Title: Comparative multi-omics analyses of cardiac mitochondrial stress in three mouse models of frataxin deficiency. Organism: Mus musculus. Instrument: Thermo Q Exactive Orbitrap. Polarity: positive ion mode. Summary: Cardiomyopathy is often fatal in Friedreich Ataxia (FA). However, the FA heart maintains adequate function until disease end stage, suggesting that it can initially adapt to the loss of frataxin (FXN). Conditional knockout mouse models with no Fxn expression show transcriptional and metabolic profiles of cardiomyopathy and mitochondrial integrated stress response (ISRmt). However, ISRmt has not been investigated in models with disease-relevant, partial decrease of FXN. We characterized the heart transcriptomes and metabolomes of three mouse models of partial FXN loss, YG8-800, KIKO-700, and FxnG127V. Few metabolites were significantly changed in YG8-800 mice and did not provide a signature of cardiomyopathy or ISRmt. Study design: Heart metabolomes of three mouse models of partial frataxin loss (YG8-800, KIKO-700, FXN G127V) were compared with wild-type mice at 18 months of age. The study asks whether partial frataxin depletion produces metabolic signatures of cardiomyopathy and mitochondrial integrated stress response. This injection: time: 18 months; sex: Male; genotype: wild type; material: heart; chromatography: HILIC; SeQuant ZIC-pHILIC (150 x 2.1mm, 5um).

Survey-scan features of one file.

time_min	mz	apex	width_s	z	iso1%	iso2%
11.91	233.150	1.7e6	8	1	11	2
11.97	142.026	5.0e6	5	-	-	-
11.97	140.011	2.5e6	5	-	-	-
11.97	310.113	1.3e6	23	1	15	-
11.99	262.103	9.0e5	11	1	10	-
11.99	384.115	6.6e5	10	1	16	-
12.01	83.060	3.5e6	26	-	-	-
12.01	202.071	8.0e5	10	1	8	-
12.01	367.016	7.0e5	14	1	8	-
12.03	195.003	2.7e6	15	1	3	1
12.03	342.140	1.3e6	17	1	13	-
12.03	114.091	9.9e5	12	-	-	-
12.03	242.079	4.5e5	11	1	7	-
12.05	173.021	2.3e7	12	1	3	1
12.05	142.026	7.7e6	10	1	3	1
12.05	345.035	4.4e6	11	1	7	3
12.05	98.984	2.0e6	12	-	-	-
12.05	314.040	1.8e6	11	1	6	2
12.05	214.047	5.8e5	15	-	-	-
12.07	140.011	4.1e6	9	1	2	1
12.07	190.048	1.7e6	12	1	4	-
12.07	171.149	1.7e6	12	-	-	-
12.07	283.045	5.0e5	11	-	-	-
12.11	296.098	4.7e5	21	1	11	-
12.11	560.079	4.6e5	12	1	19	-
12.18	353.062	5.6e5	9	1	8	-
12.18	384.057	4.9e5	9	-	-	-
12.24	423.079	8.3e5	13	1	9	-
12.26	212.043	1.9e7	13	1	4	-
12.26	114.066	6.6e6	17	-	-	-
12.26	325.043	6.9e5	14	1	10	-
12.28	305.047	9.4e5	15	1	8	9
12.30	257.090	2.5e6	16	1	8	2
12.30	639.073	7.1e5	11	1	17	-
12.32	428.037	1.4e7	16	1	11	2
12.34	147.076	3.0e6	10	-	-	-
12.34	171.149	1.6e6	15	-	-	-
12.34	130.050	1.2e6	40	-	-	-
12.36	241.049	1.6e6	15	1	6	-
12.36	450.019	5.3e5	25	1	12	-
12.41	83.060	2.9e6	10	-	-	-
12.43	608.089	1.4e6	15	1	20	5
12.49	447.068	1.6e6	13	1	12	3
12.49	242.642	1.0e6	11	2	26	-
12.51	114.066	6.3e6	185	-	-	-
12.51	147.077	2.8e6	29	-	-	-
12.55	204.087	2.7e6	9	1	8	1
12.55	349.054	2.6e6	14	1	10	2
12.55	186.076	7.7e5	10	1	11	-
12.57	137.046	1.1e6	15	1	6	-
12.57	324.059	7.9e5	19	1	9	-
12.57	138.055	5.5e5	20	1	8	-
12.60	171.149	1.5e6	11	-	-	-
12.60	205.118	1.3e6	11	1	8	-
12.66	192.033	6.5e5	13	-	-	-
12.66	144.982	4.5e5	28	-	-	-
12.74	114.091	1.1e6	60	-	-	-
12.74	109.029	8.5e5	11	1	4	-
12.76	283.019	2.4e6	22	1	6	2
12.76	171.149	1.5e6	10	-	-	-
12.78	291.130	4.5e5	13	1	10	-
12.83	243.027	2.8e6	18	1	6	2
12.85	132.077	4.8e6	33	-	-	-
12.85	83.060	2.5e6	19	-	-	-
12.85	278.064	1.2e6	22	1	6	-
12.89	261.037	3.4e6	15	1	7	2
12.89	175.144	7.6e5	19	1	9	-
12.93	171.149	1.5e6	17	-	-	-
13.09	181.029	8.8e5	8	-	-	-
13.15	118.086	2.2e6	111	-	-	-
13.19	203.150	1.9e6	23	1	9	-
13.24	132.077	4.0e6	10	-	-	-
13.26	147.113	4.4e5	19	1	6	-
13.32	364.065	1.6e6	14	1	10	2
13.32	283.019	1.6e6	20	1	6	2
13.32	584.089	6.2e5	15	1	17	5
13.34	181.029	1.1e6	15	-	-	-
13.34	405.010	4.4e5	19	1	11	-
13.38	278.064	4.0e6	14	1	6	2
13.38	261.037	3.2e6	15	1	7	2
13.38	225.016	2.1e6	15	1	7	1
13.38	243.027	2.0e6	15	1	6	2
13.38	521.067	1.4e6	13	1	14	4
13.38	127.039	1.4e6	15	1	6	-
13.38	207.005	5.8e5	14	1	8	-
13.41	389.096	6.1e5	13	1	11	-
13.43	83.060	2.4e6	8	-	-	-
13.47	508.004	3.6e6	23	1	11	3
13.47	122.081	3.3e6	45	-	-	-
13.47	181.029	1.3e6	33	-	-	-
13.58	132.077	3.9e6	40	-	-	-
13.58	83.060	2.6e6	22	-	-	-
13.58	369.250	5.0e5	23	1	19	-
13.64	179.129	1.5e6	14	2	15	-
13.64	102.128	8.9e5	211	-	-	-
13.64	358.253	7.0e5	27	1	12	-
13.71	357.250	4.0e6	27	-	-	-
13.71	114.091	1.0e6	78	-	-	-
13.79	189.160	1.4e7	18	1	10	-
13.79	83.060	2.4e6	6	-	-	-
13.79	635.142	7.9e5	18	1	25	9
13.81	112.087	5.5e5	57	1	7	-
13.83	613.159	8.6e6	14	1	24	10
13.85	83.060	2.8e6	17	-	-	-
13.90	171.149	1.5e6	6	-	-	-
14.01	181.028	1.1e6	7	-	-	-
14.09	132.077	3.2e6	28	-	-	-
14.25	136.062	2.3e6	19	-	-	-
14.25	191.139	1.3e6	17	1	9	-
14.32	291.082	8.1e5	16	1	10	-
14.32	313.064	4.4e5	13	1	11	-
14.45	136.062	2.3e6	5	-	-	-
14.47	390.023	5.9e5	18	-	-	-
14.49	368.041	3.3e6	16	1	9	4
14.49	385.068	4.8e5	16	1	9	5
14.54	132.077	2.5e6	19	-	-	-
14.54	118.086	2.0e6	9	-	-	-
14.58	114.091	9.6e5	19	-	-	-
14.58	338.031	7.3e5	17	1	8	4
14.69	122.081	2.4e6	5	-	-	-
14.69	136.062	2.2e6	5	-	-	-
14.69	161.129	9.5e5	9	-	-	-
14.71	116.071	5.5e5	32	-	-	-
14.73	133.097	6.7e5	25	-	-	-
14.78	118.086	2.1e6	9	-	-	-
14.78	161.129	1.3e6	15	1	8	-
14.80	122.081	2.5e6	11	-	-	-
14.80	136.062	2.3e6	17	-	-	-
15.02	122.081	2.4e6	16	-	-	-
15.04	246.181	5.5e6	23	1	12	-
15.07	181.029	1.3e6	57	-	-	-
15.07	114.091	9.9e5	23	-	-	-
15.11	102.128	8.6e5	27	-	-	-
15.24	122.081	2.3e6	5	-	-	-
15.29	136.062	2.1e6	13	-	-	-
15.29	118.086	2.1e6	24	-	-	-
15.42	114.091	1.0e6	16	-	-	-
15.47	136.062	2.2e6	11	-	-	-
15.67	122.081	2.4e6	72	-	-	-
15.67	136.062	2.2e6	9	-	-	-
15.69	171.149	1.6e6	114	-	-	-
15.71	169.095	4.8e5	24	-	-	-
15.78	148.116	1.9e6	12	1	3	-
15.78	358.201	6.3e5	17	1	14	5
15.80	147.113	2.8e7	20	1	7	-
15.80	130.086	5.4e6	20	1	7	-
15.80	212.095	2.5e6	26	1	7	4
15.80	136.062	2.1e6	36	-	-	-
15.80	191.077	4.9e5	25	-	-	-
15.89	148.116	1.5e6	9	-	-	-
15.91	123.055	3.2e6	82	-	-	-
15.91	83.060	2.0e6	167	-	-	-
16.24	175.119	1.8e7	15	-	-	-
16.26	197.101	7.0e5	26	-	-	-
16.31	118.086	2.2e6	73	-	-	-
16.33	176.122	1.2e6	26	1	6	-
16.35	130.159	7.4e5	135	-	-	-
16.44	136.062	2.0e6	16	-	-	-
16.44	171.149	1.5e6	84	-	-	-
16.44	102.128	9.4e5	93	1	8	-
16.46	181.028	1.3e6	72	-	-	-
16.57	114.091	1.1e6	81	-	-	-
16.59	181.029	1.3e6	56	-	-	-
16.64	136.062	2.0e6	20	-	-	-
16.84	123.055	3.0e6	11	-	-	-
16.88	118.086	2.0e6	9	-	-	-
16.91	102.128	9.2e5	9	-	-	-
17.00	114.091	1.1e6	25	-	-	-
17.08	132.077	5.3e6	5	1	4	-
17.08	118.086	2.0e6	16	-	-	-
17.08	162.113	1.0e6	5	-	-	-
17.08	204.123	7.1e5	5	-	-	-
17.29	123.055	3.1e6	26	-	-	-
17.35	114.066	2.9e6	16	-	-	-
17.35	118.086	2.1e6	11	-	-	-
17.35	102.128	9.6e5	32	-	-	-
17.35	88.112	9.1e5	495	-	-	-
17.35	113.107	4.7e5	295	-	-	-
17.47	186.034	4.4e5	172	-	-	-
17.49	171.149	1.5e6	16	-	-	-
